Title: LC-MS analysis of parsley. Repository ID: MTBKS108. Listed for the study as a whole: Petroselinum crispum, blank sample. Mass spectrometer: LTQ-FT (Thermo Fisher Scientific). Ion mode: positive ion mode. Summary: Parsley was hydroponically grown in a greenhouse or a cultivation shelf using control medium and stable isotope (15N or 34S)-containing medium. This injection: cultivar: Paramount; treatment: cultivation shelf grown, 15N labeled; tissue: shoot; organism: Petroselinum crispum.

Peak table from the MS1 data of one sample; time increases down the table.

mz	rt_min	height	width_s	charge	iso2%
441.2729	78.61	4.8e4	18	-	-
435.2733	78.78	4.7e4	18	-	-
745.4978	78.78	2.8e4	96	-	-
193.1221	78.91	1.4e5	28	1	-
234.1486	78.91	9.8e4	28	1	-
485.2866	78.91	7.3e4	96	-	-
750.2067	78.97	2.8e4	53	-	-
614.7391	78.97	2.6e4	131	-	-
295.2261	79.01	3.5e4	23	-	-
443.2292	79.01	2.1e4	12	-	-
693.3447	79.06	2.0e5	24	1	14
677.3702	79.06	1.6e5	27	1	-
1326.8032	79.06	8.0e4	16	1	-
674.8654	79.06	6.3e4	21	-	-
1309.7727	79.06	5.3e4	13	1	-
709.3064	79.06	3.0e4	27	-	-
1127.6448	79.06	2.3e4	24	-	-
747.0862	79.06	2.1e4	140	-	-
475.3258	79.11	1.4e5	24	1	-
682.3469	79.11	4.4e4	21	2	-
313.2733	79.11	4.4e4	24	-	-
355.1585	79.11	3.4e4	21	-	-
298.2740	79.11	3.2e4	13	-	-
347.1722	79.11	2.9e4	18	-	-
708.2982	79.16	2.8e4	21	-	-
962.2430	79.24	3.0e4	106	-	-
343.3329	79.36	2.9e4	15	-	-
495.3187	79.36	2.5e4	15	-	-
287.1898	79.42	6.2e4	24	-	-
633.4134	79.42	2.0e4	21	-	-
358.3672	79.56	4.5e4	21	-	-
957.5707	79.64	1.3e5	22	1	-
478.2926	79.64	9.1e4	22	-	-
337.2731	79.64	5.8e4	26	-	-
562.9522	80.01	3.3e4	53	-	-
276.2082	80.09	4.5e4	26	-	-
561.1958	80.09	3.3e4	101	-	-
617.4215	80.15	4.0e4	21	-	-
374.3617	80.15	3.5e4	17	-	-
634.4224	80.15	3.0e4	21	-	-
